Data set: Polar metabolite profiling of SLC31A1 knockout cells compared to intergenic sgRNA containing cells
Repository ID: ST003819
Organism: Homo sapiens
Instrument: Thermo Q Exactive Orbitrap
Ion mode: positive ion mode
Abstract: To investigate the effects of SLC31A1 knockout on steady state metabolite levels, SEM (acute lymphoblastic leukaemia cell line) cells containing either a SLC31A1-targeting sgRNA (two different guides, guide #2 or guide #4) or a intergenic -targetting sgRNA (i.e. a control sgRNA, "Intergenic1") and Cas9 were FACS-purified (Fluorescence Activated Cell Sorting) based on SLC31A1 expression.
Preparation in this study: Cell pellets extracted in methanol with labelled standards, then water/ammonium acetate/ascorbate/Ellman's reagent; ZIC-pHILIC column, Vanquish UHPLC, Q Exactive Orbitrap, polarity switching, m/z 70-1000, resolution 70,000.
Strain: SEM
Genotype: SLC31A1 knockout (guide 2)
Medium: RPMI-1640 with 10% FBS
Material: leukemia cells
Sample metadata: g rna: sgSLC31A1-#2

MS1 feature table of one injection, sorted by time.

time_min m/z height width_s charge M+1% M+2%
7.90 174.040 1.3e5 31 - - -
7.90 391.127 1.2e5 57 - - -
7.92 205.028 1.9e5 13 - - -
7.92 267.119 1.7e5 15 - - -
7.92 252.108 1.4e5 21 - - -
7.93 274.103 9.9e5 13 1 10 -
7.93 112.087 1.8e5 32 - - -
7.93 255.097 1.8e5 10 - - -
7.93 147.080 1.2e5 64 - - -
7.93 318.079 1.2e5 12 - - -
7.95 230.113 3.3e5 15 - - -
7.95 134.081 2.2e5 13 - - -
7.95 261.058 1.9e5 21 - - -
7.95 103.058 9.9e4 50 - - -
7.97 242.063 6.9e5 12 1 7 -
7.97 194.118 6.5e5 193 - - -
7.97 144.102 5.6e5 12 - - -
7.97 165.066 2.7e5 10 - - -
7.97 254.065 1.2e5 16 - - -
7.97 177.087 1.1e5 48 - - -
7.99 236.014 9.4e5 27 - - -
7.99 261.121 3.6e5 39 - - -
7.99 138.076 1.5e5 63 - - -
7.99 293.063 1.1e5 12 - - -
8.01 277.089 1.1e6 12 1 9 -
8.01 205.082 3.1e5 13 - - -
8.01 251.988 2.1e5 24 - - -
8.01 296.072 1.2e5 27 - - -
8.03 250.051 9.0e5 41 1 10 15
8.03 142.134 3.3e5 63 - - -
8.03 273.108 2.2e5 22 - - -
8.05 146.165 1.0e6 33 1 12 -
8.05 215.052 8.6e5 10 - - -
8.05 229.082 3.4e5 20 - - -
8.05 136.062 2.6e5 43 - - -
8.05 156.102 1.7e5 13 - - -
8.07 188.053 6.3e5 10 - - -
8.07 112.076 1.4e5 15 - - -
8.07 119.082 1.1e5 53 - - -
8.07 156.077 1.0e5 21 - - -
8.07 362.085 9.9e4 6 - - -
8.09 245.113 3.6e5 14 - - -
8.09 288.107 2.6e5 14 - - -
8.09 135.076 2.5e5 28 - - -
8.09 950.931 2.3e5 8 - - -
8.09 212.081 1.7e5 13 - - -
8.09 274.187 1.4e5 14 - - -
8.09 391.086 1.3e5 19 - - -
8.09 257.065 1.1e5 22 - - -
8.09 297.058 1.1e5 22 - - -
8.09 202.082 1.1e5 15 - - -
8.09 270.044 1.1e5 9 - - -
8.09 287.075 1.0e5 21 - - -
8.11 156.029 5.5e5 59 - - -
8.11 213.123 3.7e5 14 - - -
8.11 810.131 3.4e5 13 1 40 -
8.11 129.139 2.5e5 33 - - -
8.11 275.074 2.4e5 20 - - -
8.11 270.097 1.6e5 17 - - -
8.11 342.202 1.2e5 42 - - -
8.13 168.077 6.5e5 12 - - -
8.13 198.089 1.9e5 10 - - -
8.13 131.082 9.7e4 17 - - -
8.15 130.086 2.3e5 13 - - -
8.15 212.015 1.4e5 14 - - -
8.15 220.101 1.1e5 14 - - -
8.15 405.199 9.9e4 44 - - -
8.17 148.097 3.5e5 13 - - -
8.17 272.076 2.8e5 34 - - -
8.17 147.022 2.2e5 27 - - -
8.17 289.107 1.6e5 7 - - -
8.17 950.708 1.4e5 12 - - -
8.17 140.082 1.2e5 34 - - -
8.17 186.087 1.1e5 15 - - -
8.19 151.029 4.6e5 34 - - -
8.19 164.067 3.1e5 95 - - -
8.19 950.820 2.1e5 20 - - -
8.19 74.024 1.4e5 9 - - -
8.19 351.027 1.2e5 12 - - -
8.21 307.039 1.4e5 8 - - -
8.21 368.971 1.3e5 8 - - -
8.21 150.027 1.1e5 88 - - -
8.21 167.052 9.8e4 7 - - -
8.23 149.027 1.1e6 12 - - -
8.23 141.066 7.5e5 14 - - -
8.23 244.129 4.9e5 15 - - -
8.23 123.040 3.7e5 97 - - -
8.23 209.003 3.5e5 9 - - -
8.24 158.092 9.9e5 12 - - -
8.24 123.055 5.3e5 17 - - -
8.24 247.079 3.0e5 14 - - -
8.24 171.064 2.8e5 10 - - -
8.24 951.042 2.3e5 14 - - -
8.24 382.070 2.0e5 13 - - -
8.24 164.092 1.8e5 36 - - -
8.24 281.043 1.4e5 10 - - -
8.24 241.022 1.3e5 6 - - -
8.24 306.129 1.1e5 10 - - -
8.26 154.044 1.0e6 15 - - -
8.26 144.066 6.3e5 30 - - -
